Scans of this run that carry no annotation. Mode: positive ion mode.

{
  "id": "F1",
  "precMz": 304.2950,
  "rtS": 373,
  "mass": [91.053,212.234,304.293,92.057,213.237],
  "int": [100,80,54,10,6]
}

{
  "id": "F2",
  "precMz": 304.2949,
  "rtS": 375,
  "mass": [91.053,212.234,304.295,213.236,92.056,65.038],
  "int": [100,82,65,10,9,4]
}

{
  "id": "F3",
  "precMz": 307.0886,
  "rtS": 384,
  "mass": [105.032,163.072,165.088,166.090,193.118,164.076,106.035,149.058,123.044,91.054,157.017,179.000,197.005,145.100,215.016,153.088,135.080],
  "int": [100,58,55,8,7,7,6,5,5,5,4,4,4,4,3,3,3]
}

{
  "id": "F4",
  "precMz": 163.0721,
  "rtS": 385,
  "mass": [105.032,77.038,95.048,91.052,124.085],
  "int": [100,30,14,8,5]
}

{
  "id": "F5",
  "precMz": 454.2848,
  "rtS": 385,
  "mass": [313.268,314.270,282.276,215.020,105.031,95.084,163.072,283.276,315.275,193.079,423.160,123.043,149.055,239.235,121.061,137.094,161.092],
  "int": [100,30,23,13,12,10,9,9,8,8,7,6,6,5,5,5,4]
}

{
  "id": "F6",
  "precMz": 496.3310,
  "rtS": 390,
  "mass": [184.070,104.105,496.331,124.996,478.321,185.073,313.268],
  "int": [100,19,11,6,5,5,3]
}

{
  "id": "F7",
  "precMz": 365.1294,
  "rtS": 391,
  "mass": [365.129,105.032,163.071,178.997,160.988,215.018,197.008,106.035,180.000,164.076,161.991,243.061,243.093,93.069],
  "int": [100,14,4,2,2,2,2,1,1,1,1,1,1,1]
}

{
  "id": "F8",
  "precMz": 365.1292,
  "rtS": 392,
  "mass": [365.128,105.032,163.073,197.009,215.018,178.998,106.035,160.988,164.075,216.022,95.047,243.057,198.012,161.993],
  "int": [100,23,6,5,4,3,3,3,2,1,1,1,1,1]
}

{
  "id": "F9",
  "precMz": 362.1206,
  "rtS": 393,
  "mass": [105.032,163.072,197.008,215.018,106.035,160.988,164.076,178.998],
  "int": [100,59,9,8,6,5,5,4]
}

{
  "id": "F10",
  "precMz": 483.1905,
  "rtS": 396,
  "mass": [483.190,233.074,481.213,105.030,273.104,480.202,123.039,163.073,353.194,149.055,97.062,123.079,365.127,160.986,295.151,234.079,175.024,153.018,124.081,121.099,211.093],
  "int": [100,15,9,8,7,5,5,5,4,4,4,4,4,4,3,3,3,3,3,3,3]
}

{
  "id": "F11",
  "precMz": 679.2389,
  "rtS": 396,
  "mass": [337.098,365.129,338.101,366.134],
  "int": [100,68,22,15]
}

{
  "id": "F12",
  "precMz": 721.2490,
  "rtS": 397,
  "mass": [365.129,163.072,379.109,366.131,380.112,164.075],
  "int": [100,38,37,25,10,5]
}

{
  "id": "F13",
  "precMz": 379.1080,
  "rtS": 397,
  "mass": [163.072,105.031,164.075,106.035],
  "int": [100,74,10,9]
}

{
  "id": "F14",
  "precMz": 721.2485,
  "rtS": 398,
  "mass": [365.128,366.132,163.072,379.108,377.257,381.100,367.134,164.076],
  "int": [100,21,19,15,6,4,4,3]
}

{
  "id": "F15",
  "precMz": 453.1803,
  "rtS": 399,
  "mass": [453.178,450.283,331.143,105.032,163.071,451.279,215.019,160.990,149.055,123.077,179.001,282.170,157.015,139.003,171.028],
  "int": [100,23,23,16,9,6,6,5,4,3,3,3,3,3,2]
}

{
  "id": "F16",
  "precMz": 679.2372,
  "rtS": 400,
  "mass": [365.129,337.098,366.132,337.198,338.101,355.207,335.213,163.071,319.188,338.201,373.219,367.132],
  "int": [100,54,22,19,12,10,6,5,5,5,4,3]
}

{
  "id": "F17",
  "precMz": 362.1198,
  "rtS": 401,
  "mass": [105.031,163.072,197.007,215.018,178.997,106.035,160.988,164.075],
  "int": [100,70,11,10,9,8,7,7]
}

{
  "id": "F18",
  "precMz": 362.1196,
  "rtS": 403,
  "mass": [105.031,163.072,215.018,197.008,178.997,160.987,106.035,164.075],
  "int": [100,66,11,10,9,8,7,5]
}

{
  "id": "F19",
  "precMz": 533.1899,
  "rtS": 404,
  "mass": [163.072,105.031,503.127,399.103,362.119,504.130,521.137,381.093,301.103,400.106,215.018,164.075,197.008,178.998,522.141,160.987,106.035,319.042,363.122,505.132,382.097,149.056,195.083,295.078],
  "int": [100,91,83,53,45,27,26,23,22,14,12,11,11,9,8,7,7,6,6,6,6,5,5,4]
}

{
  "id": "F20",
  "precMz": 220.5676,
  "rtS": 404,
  "mass": [105.031,215.018,197.008,178.997,160.987,202.010,77.037,183.999,165.989,95.046,147.981,106.034,216.021,117.000,149.022,163.073,164.979],
  "int": [100,74,61,52,36,11,11,9,9,8,7,4,4,4,4,4,3]
}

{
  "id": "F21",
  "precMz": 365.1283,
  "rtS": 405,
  "mass": [365.128,105.031,243.093,163.072,215.018,197.008,160.987,178.998,106.034,216.022,164.074,244.098,198.011,180.002,161.991],
  "int": [100,27,8,7,7,5,4,4,4,1,1,1,1,1,1]
}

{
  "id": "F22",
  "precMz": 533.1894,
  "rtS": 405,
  "mass": [163.072,105.031,503.127,399.103,362.119,521.137,504.131,381.093,301.103,400.106,164.075,522.141,215.018,319.042,197.008,178.997,160.987,106.035,363.122,505.132,382.096,195.083,295.080,249.090,261.072,301.032,149.056,283.022],
  "int": [100,91,91,55,50,33,29,24,24,14,12,12,12,12,10,9,8,8,7,6,6,5,4,4,4,4,3,3]
}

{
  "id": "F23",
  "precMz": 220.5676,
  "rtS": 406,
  "mass": [105.031,197.008,215.018,160.987,178.998,165.989,184.000,106.035,77.037,95.047,147.980,198.011,116.999,163.073,182.992,200.999,216.020,161.990],
  "int": [100,60,57,47,34,14,12,10,9,8,7,5,5,4,4,4,4,3]
}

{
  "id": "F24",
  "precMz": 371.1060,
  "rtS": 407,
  "mass": [105.031,163.071,106.034,293.021],
  "int": [100,38,11,4]
}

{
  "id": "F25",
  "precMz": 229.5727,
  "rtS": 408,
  "mass": [105.031,197.008,215.017,178.997,160.987,77.037,184.000,202.009,147.980,95.048,106.034,165.991,198.010,180.000,217.020,163.074,116.999],
  "int": [100,92,74,56,48,17,12,10,10,8,8,6,5,5,4,3,3]
}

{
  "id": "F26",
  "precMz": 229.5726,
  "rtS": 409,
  "mass": [105.032,215.018,197.008,178.998,160.987,165.989,147.980,184.003,95.048,163.071,77.038,198.010,180.000,116.998,183.028,123.076,91.053,135.076],
  "int": [100,85,73,65,49,12,11,11,8,8,7,7,6,5,4,4,3,3]
}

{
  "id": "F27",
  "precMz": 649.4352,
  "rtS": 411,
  "mass": [649.436,365.129,647.422,366.133,163.071,337.196,337.097,307.145,305.131,311.141,123.038,309.124,309.159,353.169,307.218,97.063,305.166,308.153,321.237,310.125,149.055,355.205,327.179,133.081,305.200,399.110,437.187,164.078],
  "int": [100,13,4,3,2,2,2,2,2,1,1,1,1,1,1,1,1,1,1,1,1,1,1,1,1,1,1,1]
}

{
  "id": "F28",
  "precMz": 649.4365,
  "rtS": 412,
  "mass": [649.437,365.129,337.099,366.132,647.418,419.171,307.145,163.072,309.127,337.199,311.139,305.131,309.151,437.175,137.055,583.320,181.076,646.381,338.102],
  "int": [100,11,2,2,2,1,1,1,1,1,1,1,1,1,1,1,1,1,1]
}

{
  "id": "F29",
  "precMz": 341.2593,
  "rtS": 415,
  "mass": [105.031,163.072,341.259,164.076,106.035],
  "int": [100,68,32,5,5]
}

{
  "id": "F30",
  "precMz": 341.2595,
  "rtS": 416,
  "mass": [105.031,341.259,163.071,106.034,164.075],
  "int": [100,79,67,5,5]
}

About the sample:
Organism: Homo sapiens
Acquired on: maXis
Preparation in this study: Stool swabs extracted in 1:9 water:ethanol overnight at -20 C; milk extracted with methanol (1:4), resuspended in 1:1 methanol:water. C18 UHPLC, Bruker maXis HD qToF, positive mode MS/MS.
Method: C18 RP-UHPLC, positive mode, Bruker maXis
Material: infant stool
Clinical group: preterm infant
Data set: CMI - IPH - The Association Between Milk Feedings in the Preterm Population
MassIVE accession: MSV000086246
